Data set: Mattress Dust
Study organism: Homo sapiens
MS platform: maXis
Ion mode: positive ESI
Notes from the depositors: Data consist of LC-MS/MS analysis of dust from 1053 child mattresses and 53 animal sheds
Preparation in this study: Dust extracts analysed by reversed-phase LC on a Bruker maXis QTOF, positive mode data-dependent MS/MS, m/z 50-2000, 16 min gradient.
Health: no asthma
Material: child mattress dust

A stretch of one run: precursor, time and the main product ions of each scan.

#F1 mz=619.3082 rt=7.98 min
m/z Intensity
619.3076 100
499.3601 10
500.3608 5

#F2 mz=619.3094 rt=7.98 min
m/z Intensity
619.3115 100
499.3600 8
539.3597 3
500.3607 3

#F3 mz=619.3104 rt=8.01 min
m/z Intensity
619.3096 100
499.3622 7
500.3616 2
539.3481 2
142.9375 1
501.3677 1
283.1126 1
540.3494 1
319.2170 1

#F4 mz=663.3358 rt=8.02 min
m/z Intensity
663.3359 100
543.3853 6
661.4030 2
544.3961 2

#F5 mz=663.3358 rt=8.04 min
m/z Intensity
663.3358 100
543.3857 5
544.3875 2
563.4094 1
661.3863 1
545.3956 1
583.3762 1
239.0870 1

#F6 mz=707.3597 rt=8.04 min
m/z Intensity
707.3619 100
705.4241 4
606.4293 4
587.4114 2
607.4329 2

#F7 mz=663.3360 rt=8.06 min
m/z Intensity
663.3352 100
543.3875 5
661.3915 3
544.3895 1
563.4040 1

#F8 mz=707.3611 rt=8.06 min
m/z Intensity
707.3621 100
587.4125 4
705.4219 2
605.4211 2
607.4297 2
606.4258 1
608.4335 1

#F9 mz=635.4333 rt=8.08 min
m/z Intensity
635.4328 100
177.1114 3
539.4304 3

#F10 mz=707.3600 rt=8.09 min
m/z Intensity
707.3612 100
587.4176 2
607.4202 2
705.4026 1
605.4193 1

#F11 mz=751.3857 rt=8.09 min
m/z Intensity
751.3855 100
649.4469 4
650.4562 3
749.4589 3

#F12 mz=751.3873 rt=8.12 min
m/z Intensity
751.3856 100
631.4362 9
650.4525 4

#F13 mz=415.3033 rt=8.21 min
m/z Intensity
415.3026 100
413.1943 24
142.9354 7

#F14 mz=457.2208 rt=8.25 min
m/z Intensity
457.2190 100
142.9396 22
377.2662 9

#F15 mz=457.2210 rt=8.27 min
m/z Intensity
457.2215 100
142.9401 20
377.2657 5
433.1970 5
415.1835 3

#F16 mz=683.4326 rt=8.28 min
m/z Intensity
683.4327 100

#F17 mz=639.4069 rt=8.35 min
m/z Intensity
639.4077 100

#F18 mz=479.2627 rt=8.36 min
m/z Intensity
399.3075 100
400.3121 30
433.1945 11
415.1853 7
397.1692 5
451.2074 5
379.1600 5
401.3073 4
333.1845 4
416.1705 4
474.1787 3

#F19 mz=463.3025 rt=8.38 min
m/z Intensity
463.3033 100
415.1801 11
337.1626 9
377.1856 8
111.0415 6
333.1744 6
451.1972 5
171.0654 5
397.1613 5

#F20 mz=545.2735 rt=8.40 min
m/z Intensity
545.2731 100
425.3229 9
247.2042 6
465.3158 5

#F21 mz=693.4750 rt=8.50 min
m/z Intensity
693.4760 100

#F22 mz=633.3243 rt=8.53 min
m/z Intensity
633.3246 100
513.3758 11
514.3812 4
585.8767 3
553.3709 3

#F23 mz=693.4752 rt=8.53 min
m/z Intensity
693.4739 100

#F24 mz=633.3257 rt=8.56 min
m/z Intensity
633.3259 100
513.3740 6

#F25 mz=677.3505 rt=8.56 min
m/z Intensity
677.3524 100
557.4062 6

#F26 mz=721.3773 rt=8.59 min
m/z Intensity
721.3780 100

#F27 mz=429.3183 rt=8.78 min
m/z Intensity
429.3176 100
427.2084 24
142.9375 8
324.3261 6
311.2946 5
325.3251 2

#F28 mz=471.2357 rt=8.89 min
m/z Intensity
471.2363 100
142.9375 15
391.2869 5

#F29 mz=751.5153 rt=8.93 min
m/z Intensity
751.5152 100

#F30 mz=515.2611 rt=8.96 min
m/z Intensity
515.2603 100
142.9381 8
395.3168 6
435.2990 5
144.9368 4
